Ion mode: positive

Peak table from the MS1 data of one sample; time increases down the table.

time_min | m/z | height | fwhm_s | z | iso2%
14.68 | 154.965 | 1.1e1 | 7 | - | -
14.68 | 617.580 | 9.1e0 | 4 | - | -
14.69 | 480.454 | 3.5e1 | 5 | - | -
14.69 | 606.588 | 3.3e1 | 16 | - | -
14.69 | 510.495 | 2.7e1 | 3 | - | -
14.69 | 544.492 | 1.6e1 | 9 | - | -
14.69 | 637.625 | 1.3e1 | 5 | - | -
14.70 | 620.604 | 3.1e1 | 7 | 1 | -
14.70 | 602.544 | 2.0e1 | 4 | - | -
14.70 | 495.457 | 1.3e1 | 3 | - | -
14.70 | 137.960 | 1.0e1 | 6 | - | -
14.71 | 223.986 | 4.0e1 | 16 | - | -
14.71 | 145.956 | 2.8e1 | 5 | - | -
14.71 | 541.185 | 2.4e1 | 7 | - | -
14.71 | 595.598 | 1.8e1 | 6 | - | -
14.71 | 661.632 | 1.2e1 | 6 | - | -
14.71 | 492.454 | 2.5e1 | 8 | - | -
14.71 | 464.429 | 1.9e1 | 5 | - | -
14.71 | 467.436 | 1.2e1 | 6 | - | -
14.71 | 469.458 | 1.1e1 | 4 | - | -
14.71 | 525.511 | 1.0e1 | 7 | - | -
14.71 | 927.241 | 1.0e1 | 5 | - | -
14.71 | 114.015 | 8.4e0 | 3 | - | -
14.72 | 507.257 | 3.0e1 | 10 | - | -
14.72 | 115.963 | 2.4e1 | 4 | - | -
14.72 | 313.273 | 2.4e1 | 4 | - | -
14.72 | 558.494 | 1.8e1 | 3 | - | -
14.72 | 158.961 | 1.3e1 | 7 | - | -
14.73 | 632.593 | 3.3e1 | 5 | - | -
14.73 | 618.591 | 2.7e1 | 10 | - | -
14.73 | 635.614 | 1.1e1 | 3 | - | -
14.73 | 575.542 | 1.1e1 | 2 | - | -
14.74 | 590.548 | 3.4e1 | 5 | - | -
14.74 | 245.875 | 2.6e1 | 8 | - | -
14.74 | 582.583 | 2.3e1 | 8 | - | -
14.74 | 484.476 | 1.9e1 | 7 | - | -
14.75 | 592.570 | 3.2e1 | 5 | - | -
14.75 | 157.083 | 2.8e1 | 8 | - | -
14.75 | 495.469 | 1.6e1 | 7 | - | -
14.75 | 456.448 | 1.6e1 | 5 | - | -
14.76 | 182.957 | 5.4e1 | 7 | - | -
14.76 | 636.644 | 2.2e1 | 5 | - | -
14.76 | 476.413 | 1.5e1 | 4 | - | -
14.76 | 780.553 | 1.1e1 | 8 | - | -
14.76 | 534.485 | 2.8e1 | 4 | - | -
14.76 | 549.506 | 1.8e1 | 3 | - | -
14.76 | 551.526 | 1.7e1 | 5 | - | -
14.76 | 597.603 | 1.1e1 | 5 | - | -
14.77 | 539.189 | 3.4e1 | 7 | - | -
14.77 | 567.564 | 1.7e1 | 10 | - | -
14.78 | 594.594 | 2.7e1 | 8 | - | -
14.78 | 466.437 | 2.5e1 | 4 | - | -
14.78 | 413.268 | 1.7e1 | 5 | - | -
14.78 | 563.524 | 1.4e1 | 5 | - | -
14.78 | 539.531 | 1.3e1 | 3 | - | -
14.78 | 113.965 | 1.3e1 | 4 | - | -
14.79 | 492.444 | 3.4e1 | 7 | - | -
14.79 | 144.981 | 2.7e1 | 3 | - | -
14.79 | 141.955 | 1.9e1 | 6 | - | -
14.79 | 519.460 | 1.8e1 | 3 | - | -
14.79 | 530.460 | 1.7e1 | 4 | - | -
14.80 | 524.500 | 3.2e1 | 3 | - | -
14.80 | 656.596 | 1.6e1 | 5 | - | -
14.80 | 528.545 | 1.3e1 | 5 | - | -
14.80 | 684.640 | 1.2e1 | 4 | - | -
14.81 | 520.477 | 3.9e1 | 9 | - | -
14.81 | 548.510 | 3.4e1 | 4 | - | -
14.81 | 478.442 | 2.2e1 | 4 | - | -
14.81 | 672.639 | 2.1e1 | 10 | - | -
14.81 | 579.573 | 2.1e1 | 4 | - | -
14.82 | 506.463 | 3.9e1 | 8 | - | -
14.82 | 245.880 | 3.8e1 | 6 | - | -
14.82 | 576.541 | 3.2e1 | 6 | - | -
14.82 | 644.605 | 1.8e1 | 4 | - | -
14.82 | 680.648 | 1.5e1 | 5 | - | -
14.82 | 137.960 | 1.5e1 | 10 | - | -
14.82 | 706.706 | 1.1e1 | 4 | - | -
14.82 | 716.698 | 9.1e0 | 7 | - | -
14.82 | 436.382 | 9.1e0 | 4 | - | -
14.82 | 141.980 | 5.2e1 | 6 | - | -
14.82 | 712.663 | 1.0e1 | 5 | - | -
14.83 | 546.504 | 3.2e1 | 4 | - | -
14.83 | 574.526 | 2.8e1 | 5 | - | -
14.83 | 616.573 | 2.6e1 | 9 | - | -
14.83 | 563.515 | 1.8e1 | 7 | - | -
14.83 | 542.462 | 1.3e1 | 5 | - | -
14.83 | 561.515 | 1.3e1 | 7 | - | -
14.83 | 603.548 | 1.2e1 | 3 | - | -
14.83 | 178.988 | 1.0e1 | 3 | - | -
14.84 | 610.612 | 3.2e1 | 4 | - | -
14.84 | 540.547 | 2.7e1 | 3 | - | -
14.84 | 101.007 | 1.7e1 | 4 | - | -
14.84 | 100.956 | 1.2e1 | 7 | - | -
14.84 | 601.548 | 1.0e1 | 4 | - | -
14.85 | 524.511 | 3.3e1 | 4 | - | -
14.85 | 633.605 | 1.4e1 | 4 | - | -
14.85 | 543.466 | 1.1e1 | 4 | - | -
14.86 | 508.482 | 4.3e1 | 19 | - | -
14.86 | 522.495 | 4.1e1 | 8 | - | -
14.86 | 580.579 | 3.9e1 | 9 | - | -
